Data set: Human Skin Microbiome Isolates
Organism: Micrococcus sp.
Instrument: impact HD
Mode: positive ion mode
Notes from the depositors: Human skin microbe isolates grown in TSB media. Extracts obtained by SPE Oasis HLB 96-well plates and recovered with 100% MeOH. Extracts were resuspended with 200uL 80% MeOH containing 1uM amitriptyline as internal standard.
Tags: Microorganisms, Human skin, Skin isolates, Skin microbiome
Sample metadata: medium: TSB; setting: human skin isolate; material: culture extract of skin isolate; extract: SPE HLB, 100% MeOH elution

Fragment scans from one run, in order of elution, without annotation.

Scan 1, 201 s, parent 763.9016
|Mass|Height|
|:---|:---|
|147.050|14|
|217.114|5|
|244.112|100|
|245.114|18|
|263.124|5|
|337.214|9|
|365.209|10|
|609.340|6|
|656.326|15|
|657.330|6|

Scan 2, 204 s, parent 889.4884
|Mass|Height|
|:---|:---|
|217.115|9|
|229.137|28|
|245.112|10|
|263.124|9|
|286.163|12|
|383.221|100|
|384.224|22|
|627.351|36|
|628.354|14|
|889.487|23|

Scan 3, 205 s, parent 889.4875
|Mass|Height|
|:---|:---|
|217.115|11|
|229.137|33|
|245.112|11|
|263.124|10|
|286.163|14|
|383.221|100|
|384.224|22|
|627.351|33|
|628.354|13|
|889.488|21|

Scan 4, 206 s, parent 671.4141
|Mass|Height|
|:---|:---|
|120.051|6|
|217.114|10|
|245.112|12|
|279.157|9|
|360.183|10|
|376.215|22|
|377.218|5|
|473.272|100|
|474.275|31|
|475.277|5|

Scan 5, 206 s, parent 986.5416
|Mass|Height|
|:---|:---|
|337.213|27|
|365.210|54|
|383.221|23|
|480.278|100|
|481.281|26|
|609.340|12|
|627.351|15|
|724.406|33|
|725.409|13|
|986.541|54|

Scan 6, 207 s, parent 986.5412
|Mass|Height|
|:---|:---|
|337.213|29|
|365.209|55|
|366.213|11|
|383.221|16|
|480.277|100|
|481.281|26|
|609.339|12|
|724.404|33|
|725.409|14|
|986.540|53|

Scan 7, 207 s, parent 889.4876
|Mass|Height|
|:---|:---|
|217.115|13|
|229.137|42|
|245.112|13|
|286.163|13|
|326.196|18|
|383.221|100|
|384.224|21|
|627.351|34|
|628.354|13|
|889.487|20|

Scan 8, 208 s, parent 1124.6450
|Mass|Height|
|:---|:---|
|229.137|14|
|365.210|14|
|583.323|29|
|594.323|29|
|781.464|38|
|782.465|21|
|926.504|100|
|927.505|54|
|928.505|17|
|1124.643|50|

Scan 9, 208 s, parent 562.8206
|Mass|Height|
|:---|:---|
|70.027|36|
|171.125|69|
|199.087|55|
|227.084|72|
|229.100|36|
|229.137|42|
|245.110|39|
|342.171|36|
|344.171|100|
|455.260|50|

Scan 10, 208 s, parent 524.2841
|Mass|Height|
|:---|:---|
|155.035|31|
|169.052|79|
|181.074|50|
|215.120|95|
|225.121|65|
|266.114|36|
|282.146|85|
|310.143|100|
|395.221|55|
|411.196|40|

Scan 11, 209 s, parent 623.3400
|Mass|Height|
|:---|:---|
|70.027|16|
|212.083|32|
|229.137|100|
|230.140|16|
|281.136|24|
|309.132|23|
|475.989|13|
|477.985|23|
|540.004|58|
|558.015|19|

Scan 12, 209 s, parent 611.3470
|Mass|Height|
|:---|:---|
|116.040|32|
|174.043|22|
|197.108|20|
|201.103|28|
|229.136|29|
|245.097|100|
|259.140|43|
|287.137|35|
|583.324|23|
|608.302|24|

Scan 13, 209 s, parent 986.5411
|Mass|Height|
|:---|:---|
|229.137|19|
|326.196|19|
|337.213|24|
|360.183|21|
|365.210|43|
|480.278|53|
|482.293|100|
|483.297|25|
|726.420|34|
|986.537|32|

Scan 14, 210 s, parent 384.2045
|Mass|Height|
|:---|:---|
|70.026|100|
|142.058|10|
|186.070|9|
|197.082|11|
|203.098|9|
|207.093|17|
|215.120|46|
|229.137|11|
|266.151|12|
|267.119|14|

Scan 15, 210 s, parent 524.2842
|Mass|Height|
|:---|:---|
|169.053|74|
|181.074|59|
|215.120|94|
|225.120|57|
|229.136|37|
|266.114|37|
|282.146|95|
|310.142|100|
|395.222|53|
|411.196|32|

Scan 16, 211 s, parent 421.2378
|Mass|Height|
|:---|:---|
|70.027|9|
|151.097|94|
|152.100|12|
|179.095|31|
|180.098|4|
|207.093|100|
|208.096|15|
|215.119|32|
|216.123|5|
|229.137|5|

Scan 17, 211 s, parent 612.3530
|Mass|Height|
|:---|:---|
|171.125|61|
|199.087|33|
|199.123|99|
|227.084|55|
|245.099|39|
|342.171|34|
|344.171|100|
|455.260|36|
|583.324|71|
|584.326|27|

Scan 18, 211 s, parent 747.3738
|Mass|Height|
|:---|:---|
|70.027|8|
|233.111|100|
|234.114|17|
|261.108|46|
|262.111|8|
|279.121|9|
|372.184|10|
|376.178|29|
|377.181|7|
|469.241|15|

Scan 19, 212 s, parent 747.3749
|Mass|Height|
|:---|:---|
|70.027|9|
|116.040|7|
|233.111|100|
|234.114|16|
|261.108|44|
|262.111|8|
|279.121|9|
|372.183|9|
|376.178|27|
|469.240|14|

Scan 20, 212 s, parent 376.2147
|Mass|Height|
|:---|:---|
|91.020|9|
|106.033|29|
|118.035|23|
|174.105|100|
|175.108|17|
|217.115|28|
|231.131|25|
|259.128|5|
|263.124|49|
|264.128|9|

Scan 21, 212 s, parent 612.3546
|Mass|Height|
|:---|:---|
|171.125|64|
|199.087|41|
|199.123|100|
|227.084|59|
|229.137|58|
|230.096|35|
|342.172|34|
|344.172|89|
|583.323|66|
|584.325|34|

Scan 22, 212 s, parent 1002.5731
|Mass|Height|
|:---|:---|
|229.137|36|
|245.111|9|
|286.163|9|
|326.196|14|
|383.221|100|
|384.224|20|
|627.350|46|
|628.353|17|
|790.418|14|
|1002.569|28|

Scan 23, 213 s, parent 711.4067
|Mass|Height|
|:---|:---|
|199.087|22|
|227.085|38|
|229.137|18|
|298.163|14|
|326.197|19|
|344.171|100|
|345.175|20|
|397.237|23|
|496.310|25|
|583.323|30|

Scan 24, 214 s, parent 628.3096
|Mass|Height|
|:---|:---|
|70.026|15|
|116.040|17|
|183.127|73|
|211.124|56|
|229.137|52|
|275.100|100|
|276.103|16|
|303.096|51|
|326.196|20|
|400.154|24|

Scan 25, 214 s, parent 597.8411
|Mass|Height|
|:---|:---|
|116.040|32|
|183.127|55|
|211.124|75|
|229.137|22|
|247.103|100|
|275.100|87|
|283.094|18|
|326.196|44|
|360.183|25|
|372.158|30|

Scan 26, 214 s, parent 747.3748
|Mass|Height|
|:---|:---|
|169.109|56|
|183.127|25|
|211.125|29|
|229.137|100|
|263.122|23|
|326.196|26|
|338.124|30|
|360.183|34|
|409.202|26|
|437.198|25|

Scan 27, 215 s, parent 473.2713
|Mass|Height|
|:---|:---|
|118.035|30|
|174.104|92|
|175.108|13|
|215.100|53|
|215.117|54|
|231.131|100|
|232.134|19|
|259.128|45|
|360.182|41|
|361.185|12|

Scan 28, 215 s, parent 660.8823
|Mass|Height|
|:---|:---|
|197.107|27|
|199.087|27|
|227.084|51|
|229.100|18|
|229.136|17|
|296.184|35|
|344.171|100|
|345.174|19|
|395.257|18|
|583.323|34|

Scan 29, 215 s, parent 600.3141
|Mass|Height|
|:---|:---|
|116.039|14|
|183.127|48|
|211.124|39|
|229.136|15|
|247.102|100|
|248.105|16|
|275.099|46|
|276.102|8|
|326.196|14|
|372.158|9|

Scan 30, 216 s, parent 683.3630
|Mass|Height|
|:---|:---|
|70.026|8|
|86.061|10|
|211.124|7|
|213.068|11|
|229.136|14|
|230.096|100|
|231.099|11|
|263.123|8|
|355.176|13|
|360.182|13|

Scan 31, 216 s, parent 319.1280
|Mass|Height|
|:---|:---|
|108.024|38|
|146.008|63|
|163.037|57|
|164.021|13|
|231.106|91|
|232.109|12|
|233.121|21|
|277.115|100|
|278.118|14|
|319.128|25|

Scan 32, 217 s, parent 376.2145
|Mass|Height|
|:---|:---|
|91.019|9|
|106.033|30|
|118.035|23|
|174.104|100|
|175.108|16|
|217.114|29|
|231.131|24|
|259.128|5|
|263.124|45|
|264.127|7|

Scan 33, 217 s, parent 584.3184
|Mass|Height|
|:---|:---|
|70.027|6|
|116.040|11|
|183.127|42|
|211.125|36|
|229.137|14|
|231.106|100|
|232.109|16|
|259.103|35|
|260.106|6|
|326.196|13|

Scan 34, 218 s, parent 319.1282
|Mass|Height|
|:---|:---|
|108.023|48|
|146.009|68|
|148.024|15|
|163.037|48|
|164.022|17|
|231.107|85|
|233.123|23|
|277.115|100|
|301.085|15|
|319.128|24|

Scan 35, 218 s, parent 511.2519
|Mass|Height|
|:---|:---|
|130.036|14|
|227.100|100|
|228.103|17|
|229.136|7|
|255.097|78|
|256.100|16|
|283.094|17|

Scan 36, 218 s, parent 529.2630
|Mass|Height|
|:---|:---|
|130.036|8|
|227.100|89|
|228.103|15|
|229.137|12|
|255.097|100|
|256.100|21|
|283.094|26|
|284.097|6|

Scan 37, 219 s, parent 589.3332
|Mass|Height|
|:---|:---|
|151.024|23|
|163.026|12|
|219.094|41|
|229.137|70|
|230.140|10|
|236.122|72|
|237.120|12|
|264.119|13|
|326.196|100|
|327.199|21|

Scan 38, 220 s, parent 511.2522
|Mass|Height|
|:---|:---|
|130.036|14|
|227.100|100|
|228.103|17|
|229.137|8|
|255.097|76|
|256.100|16|
|267.072|5|
|268.057|10|
|283.094|17|
|335.140|7|

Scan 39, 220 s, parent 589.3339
|Mass|Height|
|:---|:---|
|151.024|27|
|163.025|14|
|219.094|41|
|229.137|73|
|230.140|11|
|236.122|72|
|237.121|13|
|264.119|13|
|326.196|100|
|327.200|22|

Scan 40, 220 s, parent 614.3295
|Mass|Height|
|:---|:---|
|183.127|41|
|211.125|35|
|229.136|12|
|259.103|28|
|261.119|100|
|262.122|17|
|289.116|36|
|326.196|14|
|611.315|24|
|612.319|12|

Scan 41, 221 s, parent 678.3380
|Mass|Height|
|:---|:---|
|183.127|50|
|211.124|46|
|229.137|11|
|258.047|18|
|325.130|100|
|326.132|20|
|326.196|21|
|353.126|49|
|354.129|11|
|450.183|9|

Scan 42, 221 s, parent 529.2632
|Mass|Height|
|:---|:---|
|70.026|11|
|116.040|7|
|130.036|11|
|227.100|93|
|228.103|18|
|229.137|28|
|255.096|100|
|256.100|21|
|283.093|28|
|284.097|6|

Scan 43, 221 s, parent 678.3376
|Mass|Height|
|:---|:---|
|116.040|9|
|183.127|49|
|211.124|43|
|229.137|9|
|258.047|20|
|325.130|100|
|326.133|21|
|326.196|17|
|353.126|46|
|354.129|11|

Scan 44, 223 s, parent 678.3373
|Mass|Height|
|:---|:---|
|116.040|9|
|183.127|49|
|211.124|42|
|229.136|11|
|258.046|19|
|325.130|100|
|326.133|20|
|326.196|18|
|353.126|45|
|354.129|10|

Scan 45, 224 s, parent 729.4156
|Mass|Height|
|:---|:---|
|199.086|27|
|200.118|47|
|227.085|46|
|229.137|50|
|326.196|30|
|342.171|28|
|344.171|100|
|455.260|28|
|583.323|78|
|584.324|35|

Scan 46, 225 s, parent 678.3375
|Mass|Height|
|:---|:---|
|116.040|13|
|183.127|60|
|211.124|55|
|229.137|41|
|258.046|22|
|325.130|100|
|326.133|19|
|326.196|32|
|353.126|46|
|354.128|12|

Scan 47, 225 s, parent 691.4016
|Mass|Height|
|:---|:---|
|183.126|50|
|211.124|100|
|229.137|52|
|250.103|86|
|326.196|95|
|344.171|56|
|363.194|84|
|573.340|46|
|583.323|54|
|688.405|63|

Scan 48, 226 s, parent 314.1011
|Mass|Height|
|:---|:---|
|140.022|5|
|167.036|75|
|168.040|9|
|185.049|100|
|186.052|11|
|195.034|12|
|213.046|31|
|250.081|12|
|268.093|13|

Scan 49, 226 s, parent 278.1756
|Mass|Height|
|:---|:---|
|91.019|47|
|105.037|51|
|117.039|64|
|155.060|41|
|179.062|37|
|191.064|100|
|205.080|56|
|218.089|70|
|233.114|92|
|278.175|43|

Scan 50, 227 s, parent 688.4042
|Mass|Height|
|:---|:---|
|183.127|57|
|211.125|83|
|222.105|46|
|229.136|26|
|250.102|100|
|326.196|49|
|363.193|71|
|460.250|25|
|573.338|27|
|688.403|22|

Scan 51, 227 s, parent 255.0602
|Mass|Height|
|:---|:---|
|154.040|21|
|181.053|100|
|182.038|7|
|182.056|12|
|209.051|52|
|210.055|6|
|227.063|79|
|228.065|8|

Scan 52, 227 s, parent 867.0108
|Mass|Height|
|:---|:---|
|229.136|20|
|244.112|9|
|245.107|7|
|326.196|14|
|342.171|10|
|344.172|17|
|360.184|16|
|376.216|11|
|473.272|100|
|474.275|29|

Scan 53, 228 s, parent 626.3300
|Mass|Height|
|:---|:---|
|116.040|10|
|183.127|53|
|206.036|13|
|211.124|41|
|273.120|100|
|274.123|18|
|301.117|55|
|302.120|11|
|326.196|14|
|398.175|16|

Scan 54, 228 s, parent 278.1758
|Mass|Height|
|:---|:---|
|91.019|48|
|105.037|56|
|117.039|65|
|155.060|38|
|179.062|37|
|191.064|100|
|204.073|34|
|205.080|55|
|218.090|68|
|233.115|77|

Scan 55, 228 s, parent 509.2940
|Mass|Height|
|:---|:---|
|70.026|50|
|116.039|22|
|156.076|24|
|183.126|15|
|211.124|8|
|229.137|13|
|273.119|40|
|281.135|100|
|282.137|18|
|301.116|11|

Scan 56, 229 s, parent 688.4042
|Mass|Height|
|:---|:---|
|116.040|23|
|183.127|69|
|211.124|94|
|222.105|44|
|229.137|75|
|250.103|100|
|326.195|73|
|363.194|65|
|460.251|25|
|573.338|25|

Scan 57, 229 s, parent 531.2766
|Mass|Height|
|:---|:---|
|229.137|22|
|251.121|11|
|273.120|11|
|280.130|29|
|321.131|17|
|348.178|17|
|388.211|12|
|434.221|30|
|435.223|11|
|531.276|100|

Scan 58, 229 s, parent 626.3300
|Mass|Height|
|:---|:---|
|116.040|9|
|183.127|54|
|206.036|13|
|211.124|42|
|273.120|100|
|274.123|18|
|301.117|56|
|302.120|11|
|326.196|14|
|398.175|14|

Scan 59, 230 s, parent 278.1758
|Mass|Height|
|:---|:---|
|91.019|48|
|105.037|52|
|117.039|68|
|155.060|43|
|179.062|39|
|191.064|100|
|205.081|55|
|218.090|70|
|233.114|79|
|278.176|37|

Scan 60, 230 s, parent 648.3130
|Mass|Height|
|:---|:---|
|229.137|17|
|244.114|7|
|295.103|13|
|348.181|10|
|438.169|8|
|505.249|11|
|551.257|21|
|645.358|19|
|646.362|8|
|648.312|100|

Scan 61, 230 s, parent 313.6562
|Mass|Height|
|:---|:---|
|70.026|9|
|116.040|16|
|160.026|6|
|178.038|17|
|185.048|8|
|188.024|14|
|206.036|31|
|273.120|100|
|274.123|16|
|301.116|10|

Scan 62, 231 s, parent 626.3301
|Mass|Height|
|:---|:---|
|116.040|12|
|183.127|57|
|206.036|14|
|211.124|40|
|229.137|23|
|273.120|100|
|274.123|16|
|301.117|52|
|326.196|14|
|623.031|40|

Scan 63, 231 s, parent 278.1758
|Mass|Height|
|:---|:---|
|91.020|56|
|105.037|42|
|117.039|64|
|155.060|33|
|179.063|34|
|191.064|100|
|205.081|53|
|218.089|64|
|233.115|69|
|278.176|38|

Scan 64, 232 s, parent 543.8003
|Mass|Height|
|:---|:---|
|70.026|28|
|116.040|89|
|183.127|20|
|211.124|19|
|229.136|100|
|233.122|22|
|252.062|18|
|261.116|17|
|296.087|22|
|358.178|19|

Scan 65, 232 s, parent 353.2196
|Mass|Height|
|:---|:---|
|120.050|5|
|123.027|6|
|179.095|100|
|180.098|11|
|207.092|5|
|235.089|41|
|236.092|7|
|247.099|11|
|351.203|17|
|353.219|12|

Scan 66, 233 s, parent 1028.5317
|Mass|Height|
|:---|:---|
|229.136|30|
|374.178|10|
|383.221|100|
|384.224|22|
|402.175|52|
|403.178|14|
|499.231|11|
|627.349|24|
|646.303|16|
|1028.532|24|

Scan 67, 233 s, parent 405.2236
|Mass|Height|
|:---|:---|
|70.027|44|
|130.036|59|
|147.050|57|
|223.126|89|
|227.084|42|
|229.116|67|
|243.132|51|
|244.112|100|
|324.196|55|
|342.206|73|

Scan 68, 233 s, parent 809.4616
|Mass|Height|
|:---|:---|
|229.137|34|
|244.113|100|
|245.112|15|
|324.196|21|
|326.196|19|
|352.192|21|
|548.321|36|
|549.324|15|
|791.448|36|
|792.450|21|

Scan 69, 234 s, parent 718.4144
|Mass|Height|
|:---|:---|
|116.040|13|
|183.128|13|
|229.137|75|
|244.112|14|
|245.098|12|
|326.196|100|
|327.200|21|
|360.182|12|
|365.210|36|
|393.205|12|

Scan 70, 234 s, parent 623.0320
|Mass|Height|
|:---|:---|
|229.137|18|
|326.196|21|
|393.963|23|
|413.969|14|
|455.983|20|
|475.991|22|
|477.986|39|
|540.004|100|
|558.015|33|
|623.032|93|

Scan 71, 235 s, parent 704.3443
|Mass|Height|
|:---|:---|
|116.040|17|
|183.126|46|
|211.124|48|
|229.136|35|
|326.196|34|
|351.135|100|
|352.140|27|
|360.182|19|
|379.132|43|
|380.136|16|

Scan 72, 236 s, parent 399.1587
|Mass|Height|
|:---|:---|
|167.036|18|
|185.049|32|
|186.053|5|
|195.034|7|
|213.047|20|
|248.102|16|
|266.114|100|
|267.116|21|

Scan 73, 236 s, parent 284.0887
|Mass|Height|
|:---|:---|
|140.022|9|
|167.036|99|
|168.040|11|
|185.049|100|
|186.052|10|
|195.034|9|
|213.046|22|
|238.080|22|

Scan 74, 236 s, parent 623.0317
|Mass|Height|
|:---|:---|
|393.964|22|
|413.970|14|
|415.967|14|
|455.982|18|
|475.989|19|
|477.985|36|
|540.003|100|
|541.006|10|
|558.014|30|
|623.031|97|

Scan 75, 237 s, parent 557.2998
|Mass|Height|
|:---|:---|
|120.051|22|
|229.136|22|
|245.097|85|
|259.165|16|
|263.124|54|
|287.161|16|
|342.171|33|
|360.182|100|
|361.187|18|
|455.262|21|

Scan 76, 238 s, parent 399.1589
|Mass|Height|
|:---|:---|
|167.036|17|
|185.049|31|
|195.034|8|
|213.046|20|
|248.102|15|
|266.113|100|
|267.117|20|

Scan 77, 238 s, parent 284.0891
|Mass|Height|
|:---|:---|
|140.022|7|
|167.036|100|
|168.039|11|
|185.049|97|
|186.052|10|
|195.034|11|
|213.046|22|
|238.080|21|

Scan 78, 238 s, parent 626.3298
|Mass|Height|
|:---|:---|
|183.127|79|
|188.023|16|
|206.036|19|
|211.124|60|
|273.120|100|
|274.123|15|
|301.117|66|
|326.196|19|
|398.174|23|
|623.032|21|

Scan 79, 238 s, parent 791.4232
|Mass|Height|
|:---|:---|
|183.127|27|
|211.124|12|
|229.137|100|
|230.140|13|
|325.129|65|
|353.126|62|
|354.129|12|
|439.286|16|
|450.183|13|
|563.272|11|

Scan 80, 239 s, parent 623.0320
|Mass|Height|
|:---|:---|
|183.127|76|
|188.024|17|
|206.036|20|
|211.124|57|
|273.120|100|
|301.117|61|
|326.196|16|
|398.175|20|
|540.004|23|
|623.032|22|

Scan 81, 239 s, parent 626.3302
|Mass|Height|
|:---|:---|
|116.040|15|
|183.127|73|
|188.024|20|
|206.036|21|
|211.124|49|
|273.120|100|
|274.123|17|
|301.117|57|
|326.196|13|
|398.174|17|

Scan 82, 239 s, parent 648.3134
|Mass|Height|
|:---|:---|
|183.127|3|
|229.137|5|
|296.090|3|
|324.087|9|
|348.179|4|
|438.169|7|
|505.250|8|
|551.257|24|
|552.260|7|
|648.312|100|

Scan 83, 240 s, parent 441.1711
|Mass|Height|
|:---|:---|
|167.036|13|
|185.048|27|
|195.034|7|
|212.063|6|
|213.046|22|
|248.102|9|
|266.113|100|
|267.117|20|
|280.130|24|
|296.090|18|

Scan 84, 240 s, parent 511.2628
|Mass|Height|
|:---|:---|
|70.026|33|
|116.039|24|
|160.086|28|
|206.035|26|
|229.137|32|
|266.112|31|
|273.120|100|
|280.130|57|
|301.116|41|
|407.152|37|

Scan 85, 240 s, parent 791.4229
|Mass|Height|
|:---|:---|
|183.127|32|
|211.124|20|
|229.137|100|
|261.108|19|
|325.129|59|
|326.134|14|
|326.196|21|
|353.126|45|
|360.183|20|
|376.179|20|

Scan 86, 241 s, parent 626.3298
|Mass|Height|
|:---|:---|
|116.040|15|
|183.127|79|
|188.024|19|
|206.036|23|
|211.124|54|
|273.120|100|
|274.123|18|
|301.117|60|
|398.174|19|
|623.031|24|

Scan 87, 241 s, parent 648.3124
|Mass|Height|
|:---|:---|
|217.099|12|
|229.137|12|
|244.112|8|
|296.090|13|
|324.086|34|
|438.170|10|
|505.249|9|
|551.256|24|
|552.259|8|
|648.312|100|

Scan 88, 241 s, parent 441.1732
|Mass|Height|
|:---|:---|
|167.036|14|
|185.049|32|
|195.034|8|
|213.046|26|
|266.114|21|
|267.117|5|
|280.130|100|
|281.133|19|
|296.090|8|
|308.127|6|

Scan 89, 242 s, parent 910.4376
|Mass|Height|
|:---|:---|
|229.137|15|
|244.110|4|
|285.111|5|
|326.195|9|
|360.183|4|
|383.221|12|
|627.351|7|
|797.351|11|
|798.356|4|
|910.438|100|

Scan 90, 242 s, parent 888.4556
|Mass|Height|
|:---|:---|
|155.055|9|
|229.137|63|
|230.139|9|
|286.163|21|
|326.195|10|
|337.211|7|
|359.150|27|
|360.180|7|
|383.220|100|
|384.224|24|

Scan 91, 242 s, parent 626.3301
|Mass|Height|
|:---|:---|
|116.040|11|
|183.127|34|
|206.036|10|
|211.124|25|
|229.137|12|
|273.120|43|
|301.116|23|
|541.007|11|
|623.031|100|
|624.034|25|

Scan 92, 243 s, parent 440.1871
|Mass|Height|
|:---|:---|
|167.036|11|
|185.049|23|
|195.034|6|
|213.046|16|
|280.130|100|
|281.134|25|
|308.127|7|

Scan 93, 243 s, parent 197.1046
|Mass|Height|
|:---|:---|
|70.027|48|
|72.043|16|
|98.027|53|
|108.037|45|
|124.083|48|
|126.002|29|
|141.115|15|
|154.048|100|
|169.110|29|
|197.102|72|

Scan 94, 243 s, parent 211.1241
|Mass|Height|
|:---|:---|
|70.026|9|
|98.027|13|
|114.060|10|
|138.099|15|
|154.048|20|
|167.037|21|
|169.052|100|
|193.054|86|
|194.056|8|
|211.124|16|

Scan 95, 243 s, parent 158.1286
|Mass|Height|
|:---|:---|
|74.971|9|
|83.979|9|
|92.986|35|
|111.997|26|
|115.023|23|
|130.037|100|
|130.974|10|
|131.043|11|
|132.051|18|
|143.046|25|

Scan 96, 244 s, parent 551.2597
|Mass|Height|
|:---|:---|
|147.050|5|
|185.049|6|
|213.046|8|
|244.112|11|
|264.098|9|
|280.131|100|
|281.134|23|
|308.127|29|
|309.130|7|

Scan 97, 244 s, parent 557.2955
|Mass|Height|
|:---|:---|
|70.026|19|
|213.047|13|
|263.123|85|
|264.098|100|
|265.100|26|
|280.131|14|
|292.094|45|
|295.152|18|
|360.182|72|
|361.185|17|

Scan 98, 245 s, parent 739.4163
|Mass|Height|
|:---|:---|
|183.127|18|
|211.125|12|
|229.137|100|
|230.140|13|
|273.120|65|
|301.117|70|
|302.119|13|
|398.174|29|
|399.178|9|
|439.285|10|

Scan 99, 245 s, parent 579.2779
|Mass|Height|
|:---|:---|
|229.137|5|
|235.088|10|
|335.148|15|
|336.152|4|
|382.165|19|
|383.172|5|
|432.205|64|
|433.207|17|
|577.334|3|
|579.278|100|

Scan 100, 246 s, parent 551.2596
|Mass|Height|
|:---|:---|
|147.050|5|
|185.049|7|
|213.046|7|
|244.112|11|
|264.098|6|
|280.130|100|
|281.134|24|
|308.127|28|
|309.130|7|
